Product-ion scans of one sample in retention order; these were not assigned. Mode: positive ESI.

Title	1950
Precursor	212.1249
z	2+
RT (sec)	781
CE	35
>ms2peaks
180.1946: 100
182.5917: 8
194.0896: 3
364.1726: 4
//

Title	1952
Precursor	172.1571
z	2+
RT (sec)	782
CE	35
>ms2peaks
55.1868: 3
72.2177: 3
89.1407: 6
132.0421: 2
142.7339: 16
163.7743: 100
227.2105: 2
255.0896: 13
272.2437: 13
273.2583: 2
//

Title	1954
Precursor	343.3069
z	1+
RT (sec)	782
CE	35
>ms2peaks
168.0749: 3
196.2056: 5
212.2654: 5
213.2169: 3
227.1983: 55
228.2709: 2
255.1253: 37
267.2420: 7
284.2175: 100
//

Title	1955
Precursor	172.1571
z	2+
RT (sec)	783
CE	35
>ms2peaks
55.2383: 3
142.6913: 13
163.8026: 100
255.1160: 12
272.2046: 12
273.2373: 2
//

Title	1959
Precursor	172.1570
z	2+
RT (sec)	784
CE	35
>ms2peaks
55.2189: 3
142.7342: 15
163.6886: 100
227.3039: 3
255.1890: 14
272.2401: 15
//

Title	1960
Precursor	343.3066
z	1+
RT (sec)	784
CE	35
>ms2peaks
168.0323: 4
196.1714: 6
211.1392: 3
212.1356: 4
213.1449: 5
227.2378: 56
228.2386: 3
255.1554: 41
266.3344: 2
267.2454: 9
284.2471: 100
325.0840: 3
//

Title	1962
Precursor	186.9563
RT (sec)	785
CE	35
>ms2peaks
88.0759: 7
97.0210: 17
114.9725: 31
125.0267: 24
128.9665: 9
141.1165: 11
143.0976: 25
145.9350: 100
158.9842: 2
164.0109: 9
169.0815: 10
178.2079: 53
//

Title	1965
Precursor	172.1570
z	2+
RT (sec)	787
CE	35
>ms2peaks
55.1896: 2
142.7752: 16
163.6814: 100
227.2059: 3
255.0995: 13
272.2436: 15
326.3619: 2
//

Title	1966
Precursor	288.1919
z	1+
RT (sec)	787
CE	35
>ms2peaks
131.1591: 5
156.9008: 3
163.0809: 5
183.1828: 3
189.0804: 5
203.2583: 6
207.0319: 4
207.8640: 3
212.0696: 16
215.8480: 2
216.9053: 6
224.1706: 3
226.0316: 9
228.0703: 6
241.7732: 3
243.1788: 10
245.7916: 6
246.8538: 35
253.0429: 9
253.8866: 2
258.0043: 4
259.0002: 6
261.0956: 4
263.0695: 2
265.0154: 12
268.1524: 4
270.0100: 40
271.1510: 100
272.1760: 26
273.1360: 19
274.0627: 3
275.0851: 19
//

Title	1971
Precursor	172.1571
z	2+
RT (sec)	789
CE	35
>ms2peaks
55.2477: 2
72.1682: 2
142.7146: 13
163.6868: 100
227.1872: 2
255.0884: 12
272.3224: 14
//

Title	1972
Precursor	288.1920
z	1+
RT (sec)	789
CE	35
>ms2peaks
145.1333: 2
166.9191: 4
168.9091: 5
173.1847: 7
175.1927: 2
177.1686: 5
190.2419: 2
191.0479: 4
199.2567: 4
216.0756: 4
217.2706: 5
223.8402: 5
226.0532: 3
227.2758: 4
236.0769: 4
242.2534: 10
244.1763: 9
245.9313: 9
246.8882: 38
250.9166: 2
253.2142: 5
258.1381: 6
260.1764: 3
270.0185: 43
271.1925: 100
272.1285: 32
273.0172: 26
273.9384: 24
276.1320: 6
279.1688: 35
//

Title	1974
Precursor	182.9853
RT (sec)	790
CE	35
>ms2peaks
139.0772: 6
141.9760: 100
165.0784: 2
//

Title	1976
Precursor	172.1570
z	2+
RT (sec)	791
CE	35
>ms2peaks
55.1642: 3
72.1978: 3
89.1442: 5
132.0785: 3
142.7671: 15
153.0540: 3
163.7662: 100
164.7693: 2
255.1552: 12
272.2469: 14
273.2969: 2
//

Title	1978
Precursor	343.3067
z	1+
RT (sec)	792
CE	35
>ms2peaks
167.9366: 3
196.2067: 5
211.1490: 3
212.2060: 5
213.2064: 4
227.2446: 49
228.1907: 5
255.1541: 36
267.2116: 9
284.2262: 100
//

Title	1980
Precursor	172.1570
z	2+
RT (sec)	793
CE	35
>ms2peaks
55.1622: 2
142.7596: 14
163.7942: 100
227.2117: 2
255.1087: 12
272.2142: 12
//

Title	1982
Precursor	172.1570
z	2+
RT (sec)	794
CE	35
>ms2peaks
55.2032: 2
72.1704: 2
89.1099: 4
132.1430: 3
142.7381: 18
153.1365: 3
163.7880: 100
164.6708: 3
227.2548: 3
255.1495: 13
256.2215: 2
272.2549: 13
273.3178: 2
//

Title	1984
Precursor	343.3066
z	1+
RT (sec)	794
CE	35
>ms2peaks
167.9603: 3
196.1791: 6
212.1957: 4
213.0963: 4
227.2283: 55
228.2738: 3
255.1323: 38
256.1976: 3
267.2505: 9
284.1989: 100
325.1708: 2
//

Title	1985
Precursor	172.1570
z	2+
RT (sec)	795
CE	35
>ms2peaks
55.1430: 2
142.7655: 16
163.7600: 100
227.2256: 2
255.1168: 12
272.2859: 13
//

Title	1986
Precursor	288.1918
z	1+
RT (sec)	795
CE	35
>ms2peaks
115.0745: 9
128.9406: 5
130.1475: 4
160.1843: 7
161.0845: 11
164.1591: 10
173.0797: 4
173.9480: 4
175.1485: 20
181.1880: 4
183.9435: 8
190.0280: 5
199.8194: 3
204.1962: 17
213.1521: 4
216.1285: 3
217.2314: 5
220.2293: 11
225.2101: 8
226.2389: 12
236.1951: 3
238.0346: 14
239.9984: 4
240.9903: 3
242.0766: 8
243.9939: 20
247.0009: 41
266.1667: 4
270.1231: 82
271.1713: 100
272.1218: 51
273.0366: 24
273.9409: 9
274.8309: 11
278.9768: 23
279.9373: 17
//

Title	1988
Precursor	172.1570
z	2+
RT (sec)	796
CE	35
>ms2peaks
55.1585: 3
72.1510: 3
89.1296: 6
132.1511: 4
142.7669: 15
153.0461: 6
163.7739: 100
164.7592: 2
227.2277: 2
255.1484: 12
272.2528: 13
273.3085: 2
//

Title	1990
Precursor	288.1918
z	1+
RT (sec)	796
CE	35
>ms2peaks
99.0991: 5
135.9755: 17
164.2022: 32
175.1562: 18
201.1395: 4
202.9886: 7
204.1850: 19
212.0365: 3
213.2680: 6
217.2410: 2
220.1282: 11
225.1414: 3
225.9428: 8
237.9609: 4
242.1077: 5
243.0499: 5
244.1744: 8
246.0793: 7
246.9844: 14
250.0217: 5
252.1417: 7
253.1437: 5
258.1675: 2
260.0906: 5
265.0576: 3
266.2519: 6
268.9029: 3
270.1376: 36
271.2151: 100
271.9044: 17
272.9950: 9
273.9359: 3
279.3185: 10
281.9963: 4
//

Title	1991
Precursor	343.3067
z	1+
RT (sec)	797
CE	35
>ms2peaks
141.1541: 2
168.1347: 4
196.1799: 7
211.1420: 3
213.1701: 3
227.2554: 54
228.2802: 5
255.1141: 35
267.2699: 11
284.1882: 100
325.0179: 5
//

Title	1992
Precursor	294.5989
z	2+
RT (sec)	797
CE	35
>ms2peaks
130.0799: 41
225.5796: 4
230.0930: 3
245.0766: 5
248.2160: 3
257.1476: 19
263.1598: 19
276.1587: 2
281.1925: 5
283.1074: 3
286.0923: 50
286.8132: 3
315.1766: 7
356.1075: 2
459.1701: 100
460.2204: 6
513.0887: 5
//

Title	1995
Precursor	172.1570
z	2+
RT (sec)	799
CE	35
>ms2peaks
55.2327: 2
142.7095: 14
163.7203: 100
227.2666: 3
255.1308: 11
272.1883: 14
//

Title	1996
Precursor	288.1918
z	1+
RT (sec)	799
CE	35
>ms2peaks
112.0564: 3
115.0428: 10
122.1127: 2
126.0538: 4
136.0218: 15
154.1443: 3
159.2079: 12
160.1899: 13
175.0950: 16
186.1658: 5
200.2251: 3
203.1001: 4
204.1434: 16
217.1166: 2
220.0959: 16
225.2512: 12
228.0030: 12
235.9264: 4
237.8544: 18
240.2433: 4
242.1316: 21
243.9718: 13
246.8863: 36
252.0934: 2
252.8568: 8
260.1277: 8
261.1318: 3
266.2557: 4
268.0656: 11
269.1926: 8
270.0666: 61
271.1901: 100
272.1676: 16
272.9984: 23
273.9584: 13
//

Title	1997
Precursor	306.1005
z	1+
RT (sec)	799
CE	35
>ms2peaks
144.1021: 100
//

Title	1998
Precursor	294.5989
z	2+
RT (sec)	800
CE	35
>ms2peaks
130.0801: 42
225.5204: 6
230.1170: 5
244.9507: 4
252.9937: 2
257.1966: 18
263.0982: 15
277.0522: 2
281.0958: 5
283.1661: 4
286.1278: 55
286.8049: 4
315.1945: 6
356.0891: 2
459.2106: 100
460.2897: 5
513.1251: 8
//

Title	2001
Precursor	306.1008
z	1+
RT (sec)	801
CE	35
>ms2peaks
144.0726: 100
//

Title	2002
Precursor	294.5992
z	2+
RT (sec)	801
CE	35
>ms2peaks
130.0759: 41
225.6225: 5
230.0555: 5
243.0514: 3
245.0975: 5
248.1865: 3
257.1765: 18
263.1990: 15
276.2585: 4
277.2781: 2
281.2085: 4
283.1534: 5
286.1237: 60
315.1903: 7
356.0585: 4
459.1805: 100
460.2758: 8
513.1743: 6
//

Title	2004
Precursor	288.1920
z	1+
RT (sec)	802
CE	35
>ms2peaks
84.0522: 6
99.1120: 5
126.1399: 5
136.0338: 10
138.1683: 5
140.0552: 5
172.1522: 5
185.0974: 4
186.1163: 6
187.9500: 4
196.2192: 8
203.2351: 9
204.2150: 7
208.1964: 7
209.1206: 6
215.9734: 4
220.1981: 5
228.1240: 13
230.1431: 11
231.2594: 7
237.9644: 4
242.2237: 33
243.7714: 36
246.8823: 59
253.3087: 9
257.2797: 5
258.0557: 8
263.9578: 11
265.0852: 16
265.7577: 6
270.0061: 98
271.3057: 100
272.1400: 26
273.0621: 20
275.0420: 18
275.7821: 5
//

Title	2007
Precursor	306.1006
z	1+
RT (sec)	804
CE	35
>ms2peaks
144.0797: 100
288.0150: 2
//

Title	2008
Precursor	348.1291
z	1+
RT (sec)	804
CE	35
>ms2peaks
151.0383: 25
169.0293: 100
180.1148: 10
186.1697: 7
235.0451: 3
329.8073: 4
330.6595: 6
//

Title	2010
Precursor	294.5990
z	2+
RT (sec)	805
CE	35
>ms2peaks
129.2027: 3
130.1226: 39
225.5218: 5
230.0981: 5
231.1233: 2
244.9889: 5
248.9103: 4
253.0242: 4
257.2336: 17
263.1124: 18
263.7711: 4
276.1096: 6
276.9568: 4
281.1826: 6
283.3110: 2
286.1578: 63
286.7586: 8
315.0165: 7
356.0896: 3
459.1273: 100
460.1941: 10
513.1433: 6
//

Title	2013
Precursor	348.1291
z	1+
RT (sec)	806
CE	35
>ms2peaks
123.0829: 18
151.1299: 25
169.0127: 100
180.1371: 10
185.9571: 8
235.0146: 2
329.9783: 3
330.7735: 6
//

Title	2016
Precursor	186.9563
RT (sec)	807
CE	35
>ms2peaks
97.1295: 18
114.9860: 27
124.9937: 23
127.1161: 3
129.0266: 10
135.9625: 2
140.1745: 4
141.1175: 6
142.9520: 35
145.9679: 100
159.1367: 2
164.0443: 7
168.1298: 2
169.0930: 7
//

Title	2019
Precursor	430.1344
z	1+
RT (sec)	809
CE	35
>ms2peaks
136.0479: 10
147.1468: 6
165.0600: 28
166.1579: 5
178.2073: 3
182.0681: 100
224.0639: 11
267.2143: 3
272.0901: 3
344.0688: 8
350.1333: 6
368.0959: 7
376.1490: 2
384.1089: 15
394.0939: 19
412.0862: 42
//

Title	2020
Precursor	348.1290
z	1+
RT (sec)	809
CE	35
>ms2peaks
123.1454: 16
136.1224: 2
151.0618: 27
169.0141: 100
180.0332: 9
186.0448: 8
235.0960: 3
//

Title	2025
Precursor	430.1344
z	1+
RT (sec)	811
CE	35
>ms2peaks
147.0614: 5
165.0325: 25
166.0523: 5
178.1662: 2
182.0603: 100
224.1448: 12
267.1221: 4
272.0292: 5
344.1635: 8
350.0525: 5
368.1821: 7
376.0860: 2
384.1489: 15
394.0982: 20
412.0714: 42
//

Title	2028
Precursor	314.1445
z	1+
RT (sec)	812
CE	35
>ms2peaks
135.0543: 39
272.9559: 5
286.1079: 3
295.8097: 14
296.7127: 100
//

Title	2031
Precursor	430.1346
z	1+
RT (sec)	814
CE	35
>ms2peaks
136.1217: 9
147.0677: 6
165.0856: 28
166.1848: 4
178.1304: 2
182.1421: 100
224.0803: 12
267.1350: 5
272.0938: 3
326.0692: 2
344.0572: 7
350.1501: 6
368.1348: 6
384.1280: 15
394.2003: 24
412.1603: 41
//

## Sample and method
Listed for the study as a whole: Physcomitrium patens, blank sample
Instrument: LTQ-Orbitrap XL (Thermo Fisher Scientific)
Sample: organism: Physcomitrium patens; treatment: control; strain: Gransden; tissue: gametophore
Project: Physcomitrella patens metabolite analysis using stable isotopes
